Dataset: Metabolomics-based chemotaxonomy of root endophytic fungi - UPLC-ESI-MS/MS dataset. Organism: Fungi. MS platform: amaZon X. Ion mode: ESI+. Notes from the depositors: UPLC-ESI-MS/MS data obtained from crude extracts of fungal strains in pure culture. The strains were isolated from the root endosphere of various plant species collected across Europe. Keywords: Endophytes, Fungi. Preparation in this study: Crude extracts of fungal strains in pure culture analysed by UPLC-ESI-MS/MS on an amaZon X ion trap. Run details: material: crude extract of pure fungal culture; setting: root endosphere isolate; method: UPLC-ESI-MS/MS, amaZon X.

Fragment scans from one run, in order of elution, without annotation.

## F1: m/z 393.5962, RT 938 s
- major [over 15%]: 267.136; 268.150; 269.133; 335.246
- minor [up to 15%]: 134.117; 199.136; 211.093; 227.090; 249.114; 251.156; 270.182; 309.237; 322.220; 323.235

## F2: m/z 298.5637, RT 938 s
- major [over 15%]: 144.991; 183.053; 212.270; 215.083; 217.928; 252.114; 254.242; 268.056; 268.268
- minor [up to 15%]: 184.229

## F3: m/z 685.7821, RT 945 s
- major [over 15%]: 329.211; 371.267; 387.221; 388.170; 429.223; 430.251; 611.287; 615.434; 640.298; 683.332
- minor [up to 15%]: 372.196; 437.803; 612.277; 613.458

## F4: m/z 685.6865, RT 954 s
- major [over 15%]: 371.195; 387.214; 429.251; 430.286; 683.423
- minor [up to 15%]: 329.206; 330.142; 372.175; 388.187; 431.246; 624.523; 640.294; 647.372; 651.390

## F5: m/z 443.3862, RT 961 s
- major [over 15%]: 261.053; 315.035; 329.182; 383.286; 385.291; 395.287; 397.145; 399.189; 401.348; 424.178; 424.410; 425.100; 426.345; 427.253

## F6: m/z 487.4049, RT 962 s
- major [over 15%]: 229.045; 261.149; 264.084; 305.089; 425.171; 427.225; 429.278; 441.087; 441.242; 443.275; 468.267; 469.173; 471.314; 485.357

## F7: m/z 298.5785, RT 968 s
- major [over 15%]: 162.865; 196.115; 219.866; 253.093; 270.297
- minor [up to 15%]: 114.054; 133.084; 172.866; 211.990; 252.803; 263.115; 296.120

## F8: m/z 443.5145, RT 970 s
- major [over 15%]: 145.046; 216.972; 261.061; 275.097; 311.212; 323.266; 380.223; 385.209; 387.304; 397.206; 399.199; 424.301; 427.247; 441.214

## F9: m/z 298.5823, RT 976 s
- major [over 15%]: 180.209; 229.837; 250.803; 251.275; 279.273; 282.335; 296.115
- minor [up to 15%]: 142.146; 256.085; 263.958; 270.274

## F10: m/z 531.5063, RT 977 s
- major [over 15%]: 255.212; 263.041; 349.113; 359.162; 449.449; 473.338; 485.239; 487.225; 493.406; 512.250; 513.295; 514.428; 515.253; 529.411

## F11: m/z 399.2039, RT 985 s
- major [over 15%]: 147.078; 199.047; 203.012; 239.067; 253.133; 297.199; 299.136; 300.189; 311.217; 313.364; 327.085; 379.388; 380.307; 381.237

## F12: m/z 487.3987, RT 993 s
- major [over 15%]: 264.090; 305.105; 305.278; 315.031; 343.081; 375.280; 427.266; 429.270; 440.245; 441.235; 468.240; 469.307; 470.317; 485.329

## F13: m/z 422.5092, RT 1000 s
- major [over 15%]: 134.081; 148.077; 336.257; 337.281
- minor [up to 15%]: 295.125; 296.177; 321.104; 322.208; 323.200; 338.363; 350.293; 351.253; 377.218; 378.307

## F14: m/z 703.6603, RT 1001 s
- major [over 15%]: 350.133; 419.163; 477.256; 503.222; 526.836; 536.584; 555.367; 569.309; 634.042; 636.281; 637.742; 647.432; 658.488; 666.470

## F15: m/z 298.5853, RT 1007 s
- major [over 15%]: 129.023; 252.020; 254.116; 261.084; 279.085; 280.116
- minor [up to 15%]: 281.041

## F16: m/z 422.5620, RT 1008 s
- major [over 15%]: 134.083; 336.239; 337.265
- minor [up to 15%]: 120.070; 148.109; 296.255; 322.205; 338.206; 350.289; 351.258

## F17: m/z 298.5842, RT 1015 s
- major [over 15%]: 199.959; 230.178; 234.053; 252.022; 270.334; 271.271
- minor [up to 15%]: 115.114; 132.927; 235.017; 239.303; 268.208; 291.892

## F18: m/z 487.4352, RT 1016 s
- major [over 15%]: 305.129; 385.247; 427.306; 429.347; 431.245; 441.237; 443.324; 459.162; 468.263; 471.290; 485.366
- minor [up to 15%]: 276.215; 371.192; 442.229

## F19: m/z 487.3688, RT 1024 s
- major [over 15%]: 264.128; 305.160; 315.110; 343.066; 345.174; 375.292; 429.266; 439.459; 441.177; 467.275; 468.311; 469.279; 471.301; 485.323

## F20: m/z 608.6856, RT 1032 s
- major [over 15%]: 355.019; 463.459; 467.333; 472.994; 551.260; 580.298; 581.245; 582.325; 591.271
- minor [up to 15%]: 268.976; 468.214; 481.303; 546.967; 589.444

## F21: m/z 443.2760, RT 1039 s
- major [over 15%]: 133.151; 261.066; 306.797; 309.301; 311.251; 315.110; 373.156; 385.264; 399.146; 401.187; 424.384; 426.330; 427.291; 441.386

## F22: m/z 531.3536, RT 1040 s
- major [over 15%]: 247.159; 349.128; 362.799; 411.254; 473.315; 482.351; 483.195; 485.281; 487.302; 511.378; 512.420; 514.399; 515.203; 529.314

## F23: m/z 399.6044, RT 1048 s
- major [over 15%]: 128.084; 198.960; 217.034; 283.300; 296.290; 299.115; 311.325; 314.250; 315.288; 341.205; 380.322; 381.201; 382.350; 383.233

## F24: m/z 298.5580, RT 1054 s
- major [over 15%]: 149.053; 160.928; 194.929; 240.147; 244.240; 250.959; 252.959; 253.151; 255.022; 255.278; 270.281; 280.209
- minor [up to 15%]: 254.267

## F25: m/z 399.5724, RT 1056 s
- major [over 15%]: 146.997; 199.053; 211.128; 217.126; 296.269; 299.062; 311.257; 341.189; 353.197; 380.958; 381.304; 382.225; 394.147; 397.939

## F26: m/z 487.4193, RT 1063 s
- major [over 15%]: 244.998; 264.124; 305.059; 345.170; 363.116; 386.080; 429.309; 431.228; 443.318; 444.851; 469.203; 470.341; 477.314; 485.384

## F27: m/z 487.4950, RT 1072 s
- major [over 15%]: 265.160; 305.055; 362.028; 367.315; 413.272; 425.064; 429.293; 430.867; 445.051; 457.202; 458.148; 463.721; 464.154; 469.306

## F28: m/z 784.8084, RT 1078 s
- major [over 15%]: 527.347; 595.866; 602.406; 603.618; 723.472; 737.736; 739.447; 759.303; 760.592; 765.405; 766.065; 769.460; 781.245; 782.580

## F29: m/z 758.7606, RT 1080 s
- major [over 15%]: 298.926; 323.824; 324.075; 429.015; 603.518; 608.623; 665.348; 711.264; 738.045; 738.560; 741.000; 741.367; 743.540; 756.548

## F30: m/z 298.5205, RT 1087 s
- major [over 15%]: 105.073; 133.016; 147.116; 205.084; 211.147; 221.053; 226.147; 241.115; 253.205; 256.057; 263.059; 263.226; 280.740; 282.289
